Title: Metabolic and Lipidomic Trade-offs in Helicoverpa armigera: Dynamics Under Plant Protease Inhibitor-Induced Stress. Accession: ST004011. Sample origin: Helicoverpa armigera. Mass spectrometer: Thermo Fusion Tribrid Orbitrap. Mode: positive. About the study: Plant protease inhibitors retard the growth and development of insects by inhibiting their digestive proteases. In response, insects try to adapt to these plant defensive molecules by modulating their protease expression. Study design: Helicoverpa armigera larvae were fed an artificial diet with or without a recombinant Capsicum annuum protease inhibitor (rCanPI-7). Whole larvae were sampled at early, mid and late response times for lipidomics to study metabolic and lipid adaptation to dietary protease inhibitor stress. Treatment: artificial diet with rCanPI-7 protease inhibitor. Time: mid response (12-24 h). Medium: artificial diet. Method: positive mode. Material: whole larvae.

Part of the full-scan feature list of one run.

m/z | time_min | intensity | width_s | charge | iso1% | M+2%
325.175 | 1.02 | 8.3e4 | 16 | - | - | -
372.287 | 1.02 | 7.5e4 | 7 | - | - | -
427.314 | 1.05 | 7.3e5 | 11 | 1 | 18 | -
445.324 | 1.05 | 3.7e5 | 9 | - | - | -
421.314 | 1.05 | 3.2e5 | 7 | 1 | 31 | -
476.273 | 1.05 | 3.0e5 | 13 | 1 | 43 | -
465.024 | 1.05 | 2.8e5 | 9 | 1 | 32 | 58
381.201 | 1.05 | 2.6e5 | 20 | - | - | -
409.253 | 1.05 | 2.4e5 | 21 | 1 | 40 | -
346.256 | 1.05 | 2.1e5 | 18 | - | - | -
351.250 | 1.05 | 2.1e5 | 18 | - | - | -
414.212 | 1.05 | 1.9e5 | 7 | - | - | -
380.274 | 1.05 | 1.4e5 | 12 | - | - | -
269.209 | 1.05 | 1.3e5 | 25 | - | - | -
323.219 | 1.05 | 1.3e5 | 20 | - | - | -
267.193 | 1.05 | 1.2e5 | 23 | - | - | -
360.272 | 1.05 | 1.1e5 | 7 | - | - | -
438.318 | 1.05 | 1.1e5 | 9 | - | - | -
354.261 | 1.05 | 9.4e4 | 16 | - | - | -
507.232 | 1.05 | 9.0e4 | 9 | - | - | -
444.094 | 1.05 | 7.6e4 | 11 | - | - | -
526.427 | 1.05 | 6.2e4 | 14 | - | - | -
359.296 | 1.05 | 5.4e4 | 7 | - | - | -
516.266 | 1.05 | 4.9e4 | 16 | - | - | -
362.324 | 1.08 | 1.0e6 | 9 | 1 | 20 | -
453.164 | 1.08 | 8.3e5 | 11 | 1 | 21 | 6
435.211 | 1.08 | 6.2e5 | 12 | 1 | 22 | -
649.522 | 1.08 | 3.2e5 | 7 | - | - | -
274.256 | 1.08 | 3.1e5 | 11 | - | - | -
274.291 | 1.08 | 3.0e5 | 9 | - | - | -
272.930 | 1.08 | 2.4e5 | 11 | - | - | -
503.308 | 1.08 | 2.4e5 | 9 | 1 | 29 | -
383.217 | 1.08 | 2.3e5 | 23 | - | - | -
356.253 | 1.08 | 2.3e5 | 7 | - | - | -
460.266 | 1.08 | 2.2e5 | 12 | - | - | -
554.423 | 1.08 | 1.7e5 | 9 | - | - | -
428.246 | 1.08 | 9.2e4 | 18 | - | - | -
404.298 | 1.08 | 9.1e4 | 12 | - | - | -
424.215 | 1.08 | 8.7e4 | 18 | - | - | -
661.270 | 1.08 | 7.5e4 | 11 | - | - | -
427.068 | 1.08 | 7.3e4 | 7 | - | - | -
377.170 | 1.08 | 6.5e4 | 23 | - | - | -
255.194 | 1.08 | 4.3e4 | 20 | - | - | -
296.254 | 1.11 | 1.0e6 | 9 | 1 | 20 | -
275.266 | 1.11 | 6.5e5 | 7 | - | - | -
340.280 | 1.11 | 5.5e5 | 9 | - | - | -
371.276 | 1.11 | 3.0e5 | 14 | 1 | 27 | -
341.194 | 1.11 | 1.9e5 | 12 | - | - | -
397.255 | 1.11 | 1.5e5 | 12 | - | - | -
414.282 | 1.11 | 1.2e5 | 9 | - | - | -
437.190 | 1.11 | 1.2e5 | 14 | - | - | -
577.363 | 1.11 | 6.0e4 | 36 | - | - | -
533.839 | 1.11 | 5.8e4 | 29 | - | - | -
681.479 | 1.11 | 4.9e4 | 39 | - | - | -
274.288 | 1.14 | 5.1e5 | 9 | - | - | -
274.258 | 1.14 | 4.9e5 | 9 | - | - | -
274.247 | 1.14 | 2.5e5 | 11 | - | - | -
523.417 | 1.14 | 2.1e5 | 11 | 1 | 46 | -
274.240 | 1.14 | 1.9e5 | 12 | - | - | -
442.350 | 1.14 | 1.7e5 | 18 | - | - | -
277.279 | 1.14 | 1.6e5 | 14 | - | - | -
470.256 | 1.14 | 1.3e5 | 9 | - | - | -
274.312 | 1.14 | 1.3e5 | 9 | - | - | -
540.443 | 1.14 | 1.2e5 | 9 | - | - | -
363.212 | 1.14 | 9.2e4 | 36 | - | - | -
198.220 | 1.14 | 6.6e4 | 7 | - | - | -
640.459 | 1.14 | 6.1e4 | 21 | - | - | -
459.246 | 1.14 | 4.9e4 | 14 | - | - | -
269.163 | 1.20 | 3.2e5 | 9 | - | - | -
411.269 | 1.20 | 3.1e5 | 16 | - | - | -
427.243 | 1.20 | 3.1e5 | 18 | - | - | -
423.211 | 1.20 | 3.1e5 | 18 | - | - | -
367.244 | 1.20 | 2.7e5 | 25 | 1 | 25 | -
375.154 | 1.20 | 1.4e5 | 11 | 1 | 29 | -
533.337 | 1.20 | 9.3e4 | 43 | - | - | -
425.186 | 1.20 | 7.1e4 | 20 | - | - | -
660.456 | 1.20 | 7.1e4 | 9 | - | - | -
309.204 | 1.20 | 6.8e4 | 18 | - | - | -
479.355 | 1.20 | 5.5e4 | 7 | - | - | -
372.345 | 1.20 | 4.9e4 | 18 | - | - | -
316.282 | 1.22 | 8.9e5 | 11 | 1 | 19 | -
425.146 | 1.22 | 4.9e5 | 9 | 1 | 28 | -
329.241 | 1.22 | 4.1e5 | 9 | 1 | 20 | -
343.293 | 1.22 | 3.0e5 | 9 | 1 | 21 | -
359.180 | 1.22 | 2.5e5 | 11 | - | - | -
475.290 | 1.22 | 2.5e5 | 9 | 1 | 23 | -
334.293 | 1.22 | 2.3e5 | 11 | - | - | -
407.238 | 1.22 | 2.0e5 | 20 | 1 | 27 | -
432.308 | 1.22 | 2.0e5 | 11 | 1 | 28 | -
440.334 | 1.22 | 1.8e5 | 25 | 1 | 28 | -
494.284 | 1.22 | 1.3e5 | 20 | - | - | -
288.297 | 1.22 | 1.1e5 | 13 | - | - | -
414.297 | 1.22 | 1.1e5 | 16 | - | - | -
440.274 | 1.22 | 9.7e4 | 11 | - | - | -
365.275 | 1.22 | 9.0e4 | 7 | - | - | -
490.290 | 1.22 | 7.0e4 | 16 | - | - | -
559.317 | 1.22 | 6.4e4 | 13 | - | - | -
472.300 | 1.22 | 5.6e4 | 7 | - | - | -
431.228 | 1.22 | 5.5e4 | 9 | - | - | -
384.220 | 1.22 | 5.0e4 | 7 | - | - | -
399.282 | 1.22 | 4.8e4 | 11 | - | - | -
582.418 | 1.22 | 4.1e4 | 11 | - | - | -
426.318 | 1.25 | 5.0e5 | 11 | 1 | 24 | -
450.318 | 1.25 | 4.3e5 | 12 | 1 | 31 | -
409.172 | 1.25 | 2.9e5 | 9 | 1 | 22 | -
432.248 | 1.25 | 2.0e5 | 11 | - | - | -
346.225 | 1.25 | 2.0e5 | 9 | 1 | 30 | -
539.350 | 1.25 | 1.7e5 | 11 | - | - | -
554.342 | 1.25 | 1.6e5 | 13 | - | - | -
626.480 | 1.25 | 1.6e5 | 13 | 1 | 42 | -
344.277 | 1.25 | 1.3e5 | 22 | - | - | -
300.287 | 1.25 | 1.1e5 | 14 | - | - | -
288.277 | 1.25 | 1.1e5 | 11 | - | - | -
373.271 | 1.25 | 1.1e5 | 9 | - | - | -
351.223 | 1.25 | 7.6e4 | 9 | - | - | -
469.262 | 1.25 | 7.5e4 | 11 | - | - | -
862.539 | 1.25 | 7.3e4 | 22 | - | - | -
489.311 | 1.25 | 7.3e4 | 62 | - | - | -
609.453 | 1.25 | 5.8e4 | 16 | - | - | -
404.217 | 1.25 | 5.7e4 | 9 | - | - | -
349.196 | 1.25 | 4.9e4 | 13 | - | - | -
494.248 | 1.25 | 4.3e4 | 9 | - | - | -
430.313 | 1.25 | 4.2e4 | 16 | - | - | -
595.284 | 1.28 | 1.1e6 | 13 | 1 | 30 | 7
254.246 | 1.28 | 9.6e5 | 11 | 1 | 18 | -
335.256 | 1.28 | 8.6e5 | 14 | 1 | 21 | -
408.272 | 1.28 | 1.6e5 | 13 | - | - | -
619.284 | 1.28 | 1.4e5 | 14 | 1 | 35 | -
359.255 | 1.28 | 1.1e5 | 11 | - | - | -
344.241 | 1.28 | 7.8e4 | 23 | - | - | -
639.248 | 1.28 | 7.7e4 | 16 | - | - | -
721.401 | 1.28 | 6.9e4 | 9 | - | - | -
302.267 | 1.28 | 4.9e4 | 13 | - | - | -
636.310 | 1.28 | 4.7e4 | 11 | - | - | -
447.280 | 1.31 | 8.1e5 | 13 | 1 | 29 | 3
577.274 | 1.31 | 6.5e5 | 16 | 1 | 35 | 6
544.264 | 1.31 | 5.4e5 | 13 | 1 | 31 | -
463.254 | 1.31 | 3.1e5 | 11 | 1 | 34 | -
617.266 | 1.31 | 3.0e5 | 14 | 1 | 27 | -
360.308 | 1.31 | 2.9e5 | 13 | 1 | 22 | -
332.314 | 1.31 | 2.8e5 | 13 | 1 | 22 | -
612.311 | 1.31 | 2.4e5 | 13 | 1 | 26 | -
357.199 | 1.31 | 1.6e5 | 20 | 1 | 21 | -
663.286 | 1.31 | 1.6e5 | 22 | 1 | 26 | -
312.251 | 1.31 | 1.5e5 | 13 | 1 | 23 | -
259.204 | 1.31 | 1.3e5 | 41 | 1 | 22 | -
288.278 | 1.31 | 1.2e5 | 13 | - | - | -
723.416 | 1.31 | 1.2e5 | 9 | 1 | 39 | -
378.238 | 1.31 | 8.8e4 | 14 | - | - | -
272.293 | 1.31 | 6.5e4 | 11 | - | - | -
288.300 | 1.31 | 5.3e4 | 13 | - | - | -
633.240 | 1.31 | 5.2e4 | 11 | - | - | -
478.334 | 1.31 | 5.1e4 | 9 | - | - | -
488.272 | 1.31 | 5.0e4 | 16 | - | - | -
265.214 | 1.31 | 4.6e4 | 22 | - | - | -
490.422 | 1.31 | 4.2e4 | 18 | - | - | -
559.263 | 1.31 | 4.2e4 | 13 | - | - | -
466.290 | 1.34 | 6.0e5 | 13 | 1 | 24 | 5
261.219 | 1.34 | 2.6e5 | 13 | 1 | 20 | -
450.287 | 1.34 | 2.3e5 | 13 | 1 | 42 | -
542.246 | 1.34 | 2.0e5 | 14 | 1 | 25 | -
687.417 | 1.34 | 1.8e5 | 11 | 1 | 36 | -
647.446 | 1.34 | 1.6e5 | 14 | 1 | 53 | -
612.501 | 1.34 | 1.4e5 | 11 | 1 | 36 | -
362.264 | 1.34 | 1.4e5 | 14 | 1 | 24 | -
595.474 | 1.34 | 1.4e5 | 11 | 1 | 31 | -
651.478 | 1.34 | 1.3e5 | 11 | 1 | 54 | -
330.298 | 1.34 | 1.2e5 | 14 | 1 | 25 | -
669.427 | 1.34 | 1.2e5 | 16 | 1 | 65 | -
601.274 | 1.34 | 1.1e5 | 13 | 1 | 33 | -
338.266 | 1.34 | 1.1e5 | 16 | - | - | -
373.172 | 1.34 | 7.7e4 | 20 | - | - | -
685.401 | 1.34 | 7.0e4 | 13 | 1 | 37 | -
243.209 | 1.34 | 6.9e4 | 13 | - | - | -
339.287 | 1.34 | 6.8e4 | 13 | - | - | -
424.243 | 1.34 | 5.4e4 | 13 | - | - | -
564.227 | 1.34 | 5.3e4 | 16 | - | - | -
388.303 | 1.34 | 4.5e4 | 23 | - | - | -
671.443 | 1.37 | 3.4e5 | 11 | 1 | 35 | -
307.225 | 1.37 | 3.4e5 | 14 | 1 | 22 | -
673.459 | 1.37 | 3.2e5 | 11 | 1 | 48 | -
649.461 | 1.37 | 2.8e5 | 11 | 1 | 46 | -
322.272 | 1.37 | 2.4e5 | 13 | 1 | 23 | -
355.256 | 1.37 | 2.2e5 | 18 | 1 | 20 | -
260.257 | 1.37 | 1.8e5 | 13 | 1 | 20 | -
252.230 | 1.37 | 1.7e5 | 11 | 1 | 20 | -
689.433 | 1.37 | 1.3e5 | 11 | 1 | 33 | 16
437.309 | 1.37 | 1.1e5 | 11 | - | - | -
985.687 | 1.37 | 6.7e4 | 9 | 1 | 60 | -
414.233 | 1.37 | 5.3e4 | 11 | - | - | -
304.298 | 1.40 | 9.2e5 | 11 | 1 | 22 | -
516.305 | 1.40 | 4.1e5 | 16 | 1 | 27 | -
359.214 | 1.40 | 2.9e5 | 16 | 1 | 23 | -
409.278 | 1.40 | 2.0e5 | 11 | 1 | 22 | -
520.298 | 1.40 | 1.7e5 | 13 | 1 | 24 | -
347.217 | 1.40 | 1.7e5 | 23 | - | - | -
325.235 | 1.40 | 1.4e5 | 30 | 1 | 21 | -
375.188 | 1.40 | 1.2e5 | 14 | - | - | -
504.305 | 1.40 | 1.0e5 | 13 | 1 | 31 | -
332.277 | 1.40 | 8.9e4 | 22 | - | - | -
429.258 | 1.40 | 8.1e4 | 13 | - | - | -
474.258 | 1.40 | 8.1e4 | 14 | 1 | 27 | -
327.076 | 1.40 | 7.7e4 | 11 | - | - | -
400.339 | 1.40 | 7.5e4 | 11 | - | - | -
442.219 | 1.40 | 7.3e4 | 13 | - | - | -
373.292 | 1.40 | 6.2e4 | 11 | - | - | -
337.245 | 1.40 | 6.1e4 | 11 | - | - | -
371.196 | 1.40 | 5.7e4 | 11 | - | - | -
377.239 | 1.40 | 4.7e4 | 11 | - | - | -
330.262 | 1.43 | 9.3e5 | 22 | 1 | 21 | -
358.293 | 1.43 | 5.6e5 | 18 | 1 | 19 | -
413.285 | 1.43 | 1.7e5 | 11 | 1 | 27 | -
376.340 | 1.43 | 1.7e5 | 11 | 1 | 24 | -
365.227 | 1.43 | 1.6e5 | 32 | 1 | 24 | -
507.268 | 1.43 | 1.1e5 | 11 | - | - | -
454.290 | 1.43 | 1.0e5 | 13 | 1 | 21 | -
568.438 | 1.43 | 6.1e4 | 9 | - | - | -
495.188 | 1.43 | 5.4e4 | 18 | - | - | -
438.268 | 1.43 | 5.0e4 | 11 | - | - | -
695.441 | 1.43 | 4.5e4 | 9 | - | - | -
370.293 | 1.46 | 1.5e5 | 16 | 1 | 23 | -
427.201 | 1.46 | 9.4e4 | 14 | - | - | -
357.272 | 1.46 | 7.0e4 | 18 | - | - | -
733.482 | 1.46 | 5.2e4 | 7 | - | - | -
442.313 | 1.46 | 4.5e4 | 31 | - | - | -
529.250 | 1.46 | 4.1e4 | 9 | - | - | -
343.257 | 1.49 | 1.2e5 | 11 | 1 | 26 | -
342.298 | 1.49 | 8.2e4 | 13 | - | - | -
360.272 | 1.49 | 6.3e4 | 11 | - | - | -
592.321 | 1.49 | 5.5e4 | 11 | - | - | -
538.347 | 1.52 | 9.6e5 | 16 | 1 | 33 | 7
351.251 | 1.52 | 6.9e5 | 20 | 1 | 27 | -
407.217 | 1.52 | 4.0e5 | 13 | 1 | 25 | -
409.232 | 1.52 | 2.9e5 | 14 | 1 | 26 | -
514.287 | 1.52 | 2.0e5 | 16 | - | - | -
539.237 | 1.52 | 1.1e5 | 13 | 1 | 29 | -
530.261 | 1.52 | 8.3e4 | 14 | - | - | -
364.280 | 1.52 | 6.3e4 | 16 | - | - | -
464.303 | 1.52 | 4.7e4 | 9 | - | - | -
393.257 | 1.55 | 5.3e5 | 22 | - | - | -
390.355 | 1.55 | 2.3e5 | 11 | 1 | 30 | -
496.264 | 1.55 | 2.1e5 | 18 | 1 | 27 | -
304.282 | 1.55 | 1.9e5 | 11 | 1 | 20 | -
414.319 | 1.55 | 1.5e5 | 13 | 1 | 26 | -
450.259 | 1.55 | 1.1e5 | 14 | 1 | 28 | -
363.191 | 1.55 | 1.1e5 | 22 | - | - | -
286.272 | 1.55 | 9.6e4 | 11 | - | - | -
356.277 | 1.55 | 8.5e4 | 11 | - | - | -
381.167 | 1.55 | 8.0e4 | 13 | - | - | -
446.250 | 1.55 | 5.8e4 | 9 | - | - | -
288.920 | 1.55 | 5.3e4 | 16 | - | - | -
416.334 | 1.55 | 4.6e4 | 9 | - | - | -
467.800 | 1.55 | 4.2e4 | 25 | - | - | -
391.243 | 1.58 | 6.8e5 | 14 | 1 | 17 | -
396.308 | 1.58 | 4.5e5 | 11 | 1 | 25 | -
641.263 | 1.58 | 3.0e5 | 9 | - | - | -
302.290 | 1.58 | 2.4e5 | 14 | - | - | -
324.285 | 1.58 | 2.1e5 | 9 | - | - | -
698.537 | 1.58 | 1.2e5 | 11 | 1 | 43 | -
368.311 | 1.58 | 1.2e5 | 11 | - | - | -
496.300 | 1.58 | 9.1e4 | 14 | - | - | -
312.223 | 1.58 | 5.3e4 | 31 | - | - | -
427.314 | 1.61 | 1.1e6 | 13 | 1 | 24 | 4
619.281 | 1.61 | 7.5e5 | 16 | 1 | 30 | -
303.301 | 1.61 | 5.6e5 | 13 | - | - | -
333.201 | 1.61 | 4.9e5 | 13 | 1 | 20 | -
409.303 | 1.61 | 2.8e5 | 13 | 1 | 33 | -
381.272 | 1.61 | 1.7e5 | 13 | - | - | -
442.350 | 1.61 | 1.5e5 | 13 | - | - | -
560.329 | 1.61 | 1.3e5 | 20 | 1 | 32 | -
281.245 | 1.61 | 1.1e5 | 18 | - | - | -
342.262 | 1.61 | 4.9e4 | 23 | - | - | -
470.344 | 1.61 | 4.7e4 | 23 | - | - | -
346.342 | 1.61 | 4.6e4 | 9 | - | - | -
449.296 | 1.64 | 7.2e5 | 11 | 1 | 18 | 5
302.317 | 1.64 | 3.1e5 | 11 | - | - | -
410.287 | 1.64 | 1.9e5 | 13 | - | - | -
566.242 | 1.64 | 1.9e5 | 33 | - | - | -
465.270 | 1.64 | 1.7e5 | 11 | - | - | -
440.334 | 1.64 | 1.7e5 | 13 | - | - | -
302.287 | 1.64 | 1.6e5 | 13 | - | - | -
302.320 | 1.64 | 1.3e5 | 14 | - | - | -
371.196 | 1.64 | 9.8e4 | 13 | - | - | -
300.750 | 1.64 | 8.3e4 | 13 | - | - | -
403.254 | 1.64 | 5.2e4 | 7 | - | - | -
819.617 | 1.67 | 1.0e6 | 9 | 1 | 45 | 14
478.290 | 1.67 | 9.2e5 | 13 | 1 | 24 | -
614.326 | 1.67 | 6.4e5 | 14 | 1 | 34 | -
302.314 | 1.67 | 6.2e5 | 11 | 1 | 17 | -
852.531 | 1.67 | 3.9e5 | 9 | 1 | 63 | -
850.515 | 1.67 | 3.0e5 | 9 | 1 | 38 | -
834.521 | 1.67 | 2.0e5 | 9 | 1 | 33 | -
521.839 | 1.67 | 1.6e5 | 13 | - | - | -
1043.552 | 1.67 | 1.5e5 | 14 | 1 | 69 | 25
514.839 | 1.67 | 1.5e5 | 9 | - | - | -
832.505 | 1.67 | 1.5e5 | 7 | - | - | -
701.385 | 1.67 | 1.4e5 | 14 | - | - | -
1118.572 | 1.67 | 1.3e5 | 13 | 1 | 70 | -
522.255 | 1.67 | 1.1e5 | 20 | - | - | -
291.193 | 1.67 | 1.1e5 | 43 | - | - | -
870.519 | 1.67 | 1.0e5 | 13 | - | - | -
561.278 | 1.67 | 1.0e5 | 18 | - | - | -
580.277 | 1.67 | 1.0e5 | 13 | - | - | -
518.363 | 1.67 | 9.9e4 | 16 | - | - | -
667.531 | 1.67 | 8.5e4 | 9 | - | - | -
560.236 | 1.67 | 8.4e4 | 18 | - | - | -
303.868 | 1.67 | 8.3e4 | 13 | - | - | -
860.523 | 1.67 | 7.3e4 | 24 | - | - | -
910.572 | 1.67 | 7.2e4 | 22 | 1 | 47 | -
842.512 | 1.67 | 7.0e4 | 20 | - | - | -
1136.595 | 1.67 | 6.5e4 | 18 | 1 | 69 | -
1083.556 | 1.67 | 6.5e4 | 14 | - | - | -
1065.532 | 1.67 | 6.2e4 | 18 | - | - | -
852.476 | 1.67 | 6.1e4 | 11 | - | - | -
429.330 | 1.67 | 5.7e4 | 16 | - | - | -
322.293 | 1.67 | 4.5e4 | 53 | - | - | -
1015.570 | 1.70 | 8.8e5 | 11 | 1 | 71 | 22
544.261 | 1.70 | 7.7e5 | 25 | 1 | 30 | 9
500.310 | 1.70 | 6.0e5 | 11 | 1 | 28 | -
1057.616 | 1.70 | 4.6e5 | 9 | 1 | 55 | 24
306.277 | 1.70 | 4.5e5 | 11 | 1 | 22 | -
1072.567 | 1.70 | 3.5e5 | 13 | 1 | 67 | 17
564.302 | 1.70 | 3.5e5 | 14 | 1 | 25 | -
476.294 | 1.70 | 3.0e5 | 13 | - | - | -
1039.593 | 1.70 | 2.3e5 | 13 | 1 | 51 | -
1114.613 | 1.70 | 1.2e5 | 11 | - | - | -
936.551 | 1.70 | 1.1e5 | 9 | - | - | -
315.191 | 1.70 | 1.1e5 | 16 | - | - | -
684.558 | 1.70 | 1.0e5 | 11 | 1 | 42 | -
1061.575 | 1.70 | 9.9e4 | 16 | 1 | 57 | -
288.251 | 1.70 | 9.9e4 | 13 | - | - | -
1016.071 | 1.70 | 9.5e4 | 9 | - | - | -
349.319 | 1.70 | 9.3e4 | 9 | - | - | -
249.168 | 1.70 | 6.4e4 | 13 | - | - | -
1017.486 | 1.70 | 5.7e4 | 16 | - | - | -
276.202 | 1.70 | 5.4e4 | 18 | - | - | -
429.086 | 1.70 | 4.9e4 | 40 | - | - | -
951.541 | 1.73 | 1.1e6 | 13 | 1 | 51 | 22
500.273 | 1.73 | 8.0e5 | 16 | 1 | 32 | -
997.546 | 1.73 | 7.9e5 | 13 | 1 | 55 | 20
272.293 | 1.73 | 4.8e5 | 13 | 1 | 21 | -
973.523 | 1.73 | 3.1e5 | 13 | 1 | 51 | 22
519.300 | 1.73 | 2.9e5 | 13 | - | - | -
514.230 | 1.73 | 2.1e5 | 16 | 1 | 27 | -
1037.552 | 1.73 | 2.1e5 | 13 | 1 | 40 | -
608.290 | 1.73 | 2.0e5 | 22 | - | - | -
1019.529 | 1.73 | 1.9e5 | 18 | 1 | 74 | 45
435.211 | 1.73 | 1.7e5 | 29 | 1 | 28 | -
1094.548 | 1.73 | 1.3e5 | 16 | 1 | 78 | -
775.591 | 1.73 | 1.3e5 | 11 | 1 | 35 | -
847.547 | 1.73 | 1.1e5 | 22 | 1 | 70 | -
872.536 | 1.73 | 1.1e5 | 13 | - | - | -
995.504 | 1.73 | 9.1e4 | 20 | - | - | -
768.500 | 1.73 | 8.1e4 | 9 | - | - | -
659.339 | 1.73 | 7.2e4 | 16 | - | - | -
467.298 | 1.73 | 6.2e4 | 40 | - | - | -
602.273 | 1.73 | 6.1e4 | 18 | - | - | -
536.211 | 1.73 | 5.9e4 | 20 | - | - | -
489.813 | 1.73 | 5.4e4 | 38 | - | - | -
256.298 | 1.73 | 4.5e4 | 9 | - | - | -
284.329 | 1.73 | 4.4e4 | 54 | - | - | -
419.237 | 1.76 | 3.6e5 | 29 | 1 | 31 | -
408.392 | 1.76 | 1.7e5 | 24 | - | - | -
518.280 | 1.76 | 1.6e5 | 18 | - | - | -
478.385 | 1.76 | 1.6e5 | 14 | - | - | -
504.268 | 1.76 | 1.2e5 | 22 | - | - | -
1041.510 | 1.76 | 1.2e5 | 18 | 1 | 38 | -
985.619 | 1.76 | 1.0e5 | 9 | - | - | -
844.528 | 1.76 | 1.0e5 | 35 | 1 | 67 | -
355.282 | 1.76 | 1.0e5 | 11 | - | - | -
984.516 | 1.76 | 8.0e4 | 13 | - | - | -
673.426 | 1.76 | 6.5e4 | 16 | - | - | -
277.178 | 1.76 | 4.9e4 | 14 | - | - | -
490.287 | 1.79 | 8.7e5 | 16 | 1 | 20 | -
339.248 | 1.79 | 5.2e5 | 13 | 1 | 19 | -
422.323 | 1.79 | 4.6e5 | 13 | 1 | 27 | -
429.269 | 1.79 | 4.3e5 | 13 | 1 | 23 | -
806.547 | 1.79 | 2.4e5 | 9 | 1 | 54 | -
506.261 | 1.79 | 2.2e5 | 15 | - | - | -
293.173 | 1.79 | 2.0e5 | 13 | - | - | -
786.521 | 1.79 | 1.8e5 | 7 | 1 | 52 | -
943.572 | 1.79 | 1.4e5 | 9 | 1 | 33 | -
445.244 | 1.79 | 1.1e5 | 9 | - | - | -
630.384 | 1.79 | 7.3e4 | 13 | - | - | -
514.221 | 1.79 | 7.1e4 | 22 | - | - | -
299.256 | 1.79 | 6.7e4 | 22 | - | - | -
657.431 | 1.79 | 6.6e4 | 15 | - | - | -
858.517 | 1.79 | 5.5e4 | 16 | - | - | -
1006.534 | 1.79 | 4.1e4 | 9 | - | - | -
360.241 | 1.82 | 7.7e5 | 13 | 1 | 28 | -
458.263 | 1.82 | 2.9e5 | 14 | 1 | 21 | -
846.544 | 1.82 | 2.0e5 | 27 | - | - | -
426.258 | 1.82 | 1.3e5 | 18 | - | - | -
878.544 | 1.82 | 8.8e4 | 18 | - | - | -
536.295 | 1.82 | 8.7e4 | 22 | - | - | -
362.324 | 1.82 | 7.4e4 | 15 | - | - | -
455.333 | 1.82 | 7.4e4 | 13 | - | - | -
640.495 | 1.82 | 7.3e4 | 11 | - | - | -
424.303 | 1.82 | 6.7e4 | 11 | - | - | -
638.362 | 1.82 | 5.4e4 | 7 | - | - | -
